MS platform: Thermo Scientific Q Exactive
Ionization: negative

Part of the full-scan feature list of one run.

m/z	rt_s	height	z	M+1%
246.056	450	3.2e5	-	-
95.980	450	1.8e5	-	-
176.984	450	1.2e5	-	-
145.050	450	9.4e4	-	-
240.882	450	5.5e4	-	-
76.970	452	3.1e5	-	-
389.291	452	2.2e5	-	-
198.892	452	1.2e5	-	-
158.127	452	7.8e4	-	-
121.014	452	4.9e4	-	-
102.064	452	4.0e4	-	-
86.000	453	1.5e5	-	-
238.885	454	7.4e4	-	-
304.857	454	4.4e4	-	-
200.889	456	7.2e4	-	-
186.104	456	6.4e4	-	-
95.010	456	5.6e4	-	-
156.999	457	8.4e4	-	-
134.973	457	4.8e4	-	-
176.002	459	8.3e4	-	-
136.991	459	6.2e4	-	-
159.066	459	5.9e4	-	-
140.963	460	1.2e5	-	-
157.037	463	4.0e5	-	-
176.984	463	1.3e5	-	-
182.923	463	5.2e4	-	-
114.031	463	4.2e4	-	-
97.004	463	4.0e4	-	-
255.089	465	1.4e5	-	-
375.131	465	8.1e4	-	-
435.152	465	7.1e4	-	-
156.965	466	7.0e4	-	-
185.043	466	5.2e4	-	-
118.952	468	3.6e4	-	-
313.098	469	6.3e4	-	-
103.007	469	6.1e4	-	-
180.926	471	1.6e5	-	-
359.152	473	7.3e4	-	-
286.891	475	6.7e4	-	-
205.098	476	3.0e5	1	10
235.073	476	7.0e4	-	-
281.108	476	6.0e4	-	-
173.957	476	3.9e4	-	-
95.010	478	4.4e4	-	-
196.994	479	9.4e4	-	-
163.082	479	6.1e4	-	-
145.971	479	4.4e4	-	-
210.041	481	4.7e4	-	-
248.895	481	3.6e4	-	-
246.898	482	8.8e4	-	-
222.937	490	8.1e4	-	-
218.006	490	7.5e4	-	-
262.929	490	5.2e4	-	-
259.113	494	9.0e4	1	19
126.905	495	4.3e5	-	-
105.989	495	3.1e5	-	-
218.002	495	2.7e5	-	-
127.001	495	1.8e5	-	-
194.046	497	1.9e5	-	-
322.089	497	1.5e5	1	12
298.044	497	9.3e4	-	-
262.067	497	5.5e4	-	-
346.050	497	5.4e4	-	-
132.046	497	5.3e4	-	-
302.060	497	4.9e4	-	-
344.071	497	4.2e4	-	-
368.032	497	4.1e4	-	-
88.040	498	3.9e5	-	-
322.077	498	3.0e5	1	8
303.081	498	2.5e5	-	-
276.062	498	2.5e5	1	10
240.085	498	2.2e5	1	10
219.101	498	1.8e5	-	-
244.100	498	1.1e5	-	-
459.196	498	9.9e4	-	-
445.200	498	8.1e4	-	-
364.124	498	7.7e4	-	-
382.110	498	7.0e4	-	-
318.029	498	6.9e4	-	-
321.081	498	6.6e4	-	-
320.026	498	5.7e4	-	-
153.103	498	5.7e4	-	-
140.963	500	1.3e5	-	-
181.073	502	1.5e5	-	-
140.964	504	1.6e5	-	-
336.136	505	9.1e4	1	22
123.989	505	8.2e4	-	-
240.965	505	3.8e4	-	-
246.981	507	1.1e5	-	-
176.984	507	9.0e4	-	-
256.996	507	5.5e4	-	-
270.943	508	1.0e5	-	-
188.939	508	9.6e4	-	-
94.005	508	9.5e4	-	-
90.971	510	7.4e4	-	-
310.935	510	3.8e4	-	-
204.971	511	2.2e5	-	-
162.960	511	2.0e5	-	-
228.932	511	1.6e5	-	-
143.991	511	1.2e5	-	-
101.981	511	6.3e4	-	-
152.996	513	1.1e5	-	-
139.015	513	6.2e4	-	-
286.974	513	5.8e4	-	-
294.904	513	5.5e4	-	-
142.996	513	5.3e4	-	-
100.986	513	4.5e4	-	-
334.897	513	3.7e4	-	-
204.913	513	3.7e4	-	-
223.020	514	1.5e5	-	-
299.006	514	4.6e4	-	-
206.950	514	3.6e4	-	-
225.065	517	3.1e5	1	14
141.070	517	1.7e5	-	-
307.068	517	1.4e5	-	-
160.062	517	9.2e4	-	-
183.005	517	9.1e4	-	-
283.023	517	4.9e4	-	-
72.009	518	1.0e5	-	-
165.041	518	5.3e4	-	-
285.086	520	4.3e5	-	-
142.066	520	3.6e5	-	-
118.066	520	2.6e5	-	-
261.041	520	2.0e5	-	-
140.963	520	1.6e5	-	-
135.971	520	1.4e5	-	-
169.087	520	1.1e5	-	-
288.060	520	1.0e5	-	-
159.093	520	8.2e4	-	-
130.066	520	6.7e4	-	-
239.060	520	6.3e4	-	-
197.020	520	6.1e4	-	-
98.949	520	6.0e4	-	-
407.172	520	5.6e4	-	-
168.030	520	4.9e4	-	-
186.056	520	4.9e4	-	-
119.050	521	3.9e5	-	-
130.051	521	1.4e5	-	-
429.155	521	1.2e5	1	19
484.102	521	6.9e4	-	-
299.071	521	6.0e4	-	-
157.077	521	5.7e4	-	-
100.004	521	5.6e4	-	-
160.936	521	5.2e4	-	-
169.123	521	4.3e4	-	-
616.216	521	4.1e4	-	-
84.009	521	4.0e4	-	-
137.987	521	3.8e4	-	-
149.061	521	3.8e4	-	-
73.029	523	4.3e5	-	-
329.151	523	4.0e5	1	28
134.865	523	3.4e5	-	-
116.035	523	3.2e5	-	-
390.144	523	3.0e5	1	30
368.162	523	2.3e5	1	22
146.061	523	1.6e5	-	-
204.080	523	1.4e5	-	-
280.013	523	1.3e5	-	-
253.033	523	1.3e5	-	-
391.125	523	9.8e4	-	-
412.126	523	9.5e4	1	15
114.936	523	9.3e4	-	-
302.107	523	8.6e4	-	-
235.974	523	7.4e4	-	-
263.038	523	6.8e4	-	-
344.027	523	6.5e4	-	-
92.975	523	6.4e4	-	-
538.193	523	6.1e4	-	-
278.001	523	6.0e4	-	-
282.008	523	5.6e4	-	-
172.142	523	5.5e4	-	-
236.953	523	5.4e4	-	-
297.153	523	5.4e4	-	-
205.050	523	5.3e4	-	-
472.146	523	5.2e4	-	-
379.045	523	5.0e4	-	-
448.102	523	5.0e4	-	-
385.108	523	4.6e4	-	-
105.979	523	4.5e4	-	-
163.064	523	4.3e4	-	-
116.934	523	4.3e4	-	-
191.034	523	3.8e4	-	-
260.060	524	4.1e5	1	9
249.049	524	3.5e5	1	12
87.045	524	3.3e5	-	-
118.066	524	3.2e5	1	11
322.061	524	2.4e5	1	20
146.046	524	1.5e5	-	-
306.084	524	1.4e5	-	-
262.049	524	1.3e5	-	-
145.051	524	1.2e5	-	-
385.071	524	9.4e4	-	-
577.205	524	9.1e4	-	-
338.037	524	8.0e4	-	-
130.034	524	7.2e4	-	-
550.149	524	7.1e4	-	-
341.032	524	6.8e4	-	-
200.048	524	6.5e4	-	-
449.084	524	4.7e4	-	-
213.015	524	4.7e4	-	-
411.141	524	4.4e4	-	-
115.004	524	3.7e4	-	-
222.030	525	3.1e5	1	11
248.054	525	2.3e5	-	-
122.033	525	2.0e5	-	-
203.175	525	1.9e5	-	-
147.102	525	1.2e5	-	-
280.050	525	1.2e5	-	-
131.071	525	1.1e5	-	-
127.897	525	9.6e4	-	-
114.936	525	9.4e4	-	-
95.025	525	9.4e4	-	-
232.069	525	9.3e4	-	-
147.947	525	7.0e4	-	-
352.039	525	6.9e4	-	-
158.939	525	6.9e4	-	-
433.136	525	6.3e4	-	-
286.089	525	5.9e4	-	-
115.921	525	5.1e4	-	-
219.078	525	5.0e4	-	-
228.205	525	4.6e4	-	-
427.118	525	4.4e4	-	-
267.233	525	4.2e4	-	-
190.026	525	4.1e4	-	-
121.072	525	4.0e4	-	-
105.989	527	3.3e5	-	-
134.866	527	1.9e5	-	-
136.863	527	1.4e5	-	-
328.078	527	1.2e5	-	-
457.097	527	7.8e4	-	-
89.051	527	4.3e4	-	-
132.046	527	4.2e4	-	-
334.152	527	4.0e4	-	-
180.030	527	4.0e4	-	-
172.106	527	3.9e4	-	-
126.905	528	4.3e5	-	-
112.052	528	4.1e5	-	-
125.900	528	3.5e5	-	-
125.899	528	2.3e5	-	-
262.023	528	4.7e4	-	-
136.862	528	4.4e4	-	-
164.043	528	3.8e4	-	-
286.067	530	2.0e5	-	-
165.008	530	1.7e5	-	-
164.096	530	9.8e4	-	-
189.070	530	7.0e4	-	-
327.995	530	5.7e4	-	-
147.066	530	4.3e4	-	-
162.056	530	4.1e4	-	-
130.061	531	1.3e5	-	-
165.143	531	1.1e5	-	-
233.057	531	1.0e5	-	-
236.971	531	9.9e4	-	-
238.040	531	7.7e4	-	-
203.176	531	5.4e4	-	-
362.054	531	4.6e4	-	-
147.103	531	4.5e4	-	-
149.047	531	3.7e4	-	-
112.986	532	2.8e5	-	-
310.029	532	1.0e5	-	-
137.036	532	9.0e4	-	-
113.024	532	7.8e4	-	-
260.083	532	6.7e4	-	-
115.007	532	5.6e4	-	-
376.001	532	4.6e4	-	-
88.998	534	4.6e4	-	-
106.041	535	3.2e5	-	-
140.964	535	1.7e5	-	-
176.984	535	7.1e4	-	-
112.052	538	4.2e5	-	-
240.964	538	3.6e4	-	-
162.960	540	1.7e5	-	-
141.071	540	1.5e5	-	-
132.982	540	1.3e5	-	-
246.981	540	1.2e5	-	-
228.932	540	1.0e5	-	-
123.989	540	7.8e4	-	-
270.943	540	7.6e4	-	-
207.078	540	3.9e4	-	-
126.020	540	3.6e4	-	-
204.971	541	1.8e5	-	-
220.996	541	6.2e4	-	-
221.067	541	4.4e4	-	-
190.051	541	4.3e4	-	-
89.051	541	4.2e4	-	-
130.068	542	2.1e5	-	-
131.138	542	2.0e5	-	-
242.078	542	1.1e5	-	-
161.036	542	6.5e4	-	-
148.952	542	5.6e4	-	-
130.060	542	5.2e4	-	-
164.036	542	4.3e4	-	-
214.084	542	3.7e4	-	-
112.052	544	4.2e5	-	-
96.977	544	1.0e5	-	-
215.010	544	7.2e4	-	-
74.962	544	4.9e4	-	-
334.086	544	4.8e4	-	-
211.134	544	4.3e4	-	-
115.071	545	2.3e5	-	-
272.099	545	2.1e5	-	-
317.148	545	1.8e5	1	11
215.065	545	1.7e5	-	-
253.217	545	1.7e5	1	28
279.233	545	1.5e5	-	-
246.028	545	1.5e5	-	-
294.094	545	1.3e5	-	-
359.150	545	1.2e5	-	-
190.043	545	1.1e5	-	-
318.055	545	9.3e4	-	-
183.103	545	7.7e4	-	-
411.107	545	6.4e4	-	-
141.056	545	5.9e4	-	-
295.166	545	5.9e4	-	-
143.035	545	5.5e4	-	-
80.917	545	5.3e4	-	-
250.112	545	5.0e4	-	-
88.998	545	4.8e4	-	-
116.929	547	4.2e5	-	-
357.109	547	3.0e5	1	23
246.066	547	2.0e5	-	-
228.064	547	1.8e5	-	-
323.156	547	1.6e5	-	-
204.055	547	1.5e5	-	-
417.322	547	1.4e5	-	-
448.196	547	1.2e5	-	-
365.167	547	9.4e4	-	-
317.139	547	8.7e4	-	-
122.022	547	8.7e4	-	-
138.988	547	8.2e4	-	-
310.042	547	8.1e4	-	-
307.047	547	7.2e4	-	-
190.108	547	6.2e4	-	-
343.172	547	5.9e4	-	-
248.024	547	5.3e4	-	-
192.105	547	4.9e4	-	-
252.083	548	2.5e5	-	-
113.061	548	2.2e5	-	-
113.055	548	1.1e5	-	-
299.138	548	1.1e5	-	-
389.128	548	8.0e4	-	-
294.010	548	5.6e4	-	-
214.070	549	3.2e5	-	-
188.046	549	2.8e5	-	-
76.970	549	2.5e5	-	-
85.029	549	1.9e5	-	-
268.122	549	1.6e5	-	-
120.016	549	1.2e5	-	-
265.148	549	9.8e4	-	-
325.184	549	9.8e4	-	-
199.055	549	9.4e4	-	-
378.120	549	5.5e4	-	-
317.102	551	1.3e5	-	-
276.044	551	1.3e5	-	-
218.093	551	1.1e5	-	-
271.228	551	7.4e4	-	-
121.014	551	6.8e4	-	-
155.108	551	6.3e4	-	-
319.097	551	6.2e4	-	-
173.118	551	5.2e4	-	-
326.110	551	4.9e4	-	-
158.989	551	4.7e4	-	-
89.926	551	4.7e4	-	-
127.035	551	4.3e4	-	-
115.042	551	3.7e4	-	-
311.169	552	1.0e5	-	-
130.182	552	7.8e4	-	-
342.016	552	6.8e4	-	-
94.951	552	4.9e4	-	-
213.150	552	4.9e4	-	-
289.080	552	4.7e4	-	-
198.075	552	4.0e4	-	-
221.093	554	7.0e4	-	-
147.946	554	6.6e4	-	-
99.045	554	6.0e4	-	-
126.056	554	5.6e4	-	-
163.040	554	5.5e4	-	-
339.200	554	5.4e4	-	-
148.952	554	5.4e4	-	-
111.009	554	4.7e4	-	-
115.921	554	4.6e4	-	-
190.108	554	4.3e4	-	-
223.028	554	4.1e4	-	-
124.040	554	4.0e4	-	-
332.145	555	3.0e5	1	16
265.075	555	1.5e5	-	-
164.139	555	6.9e4	-	-
112.052	556	4.4e5	-	-
176.984	556	8.2e4	-	-
288.155	556	4.6e4	-	-
150.002	558	1.0e5	-	-
100.986	558	5.9e4	-	-
145.041	558	4.4e4	-	-
94.005	559	9.4e4	-	-
145.050	559	7.6e4	-	-
136.040	559	5.6e4	-	-
149.061	559	4.4e4	-	-
74.962	559	4.0e4	-	-
141.071	561	1.4e5	-	-
165.056	561	4.0e4	-	-
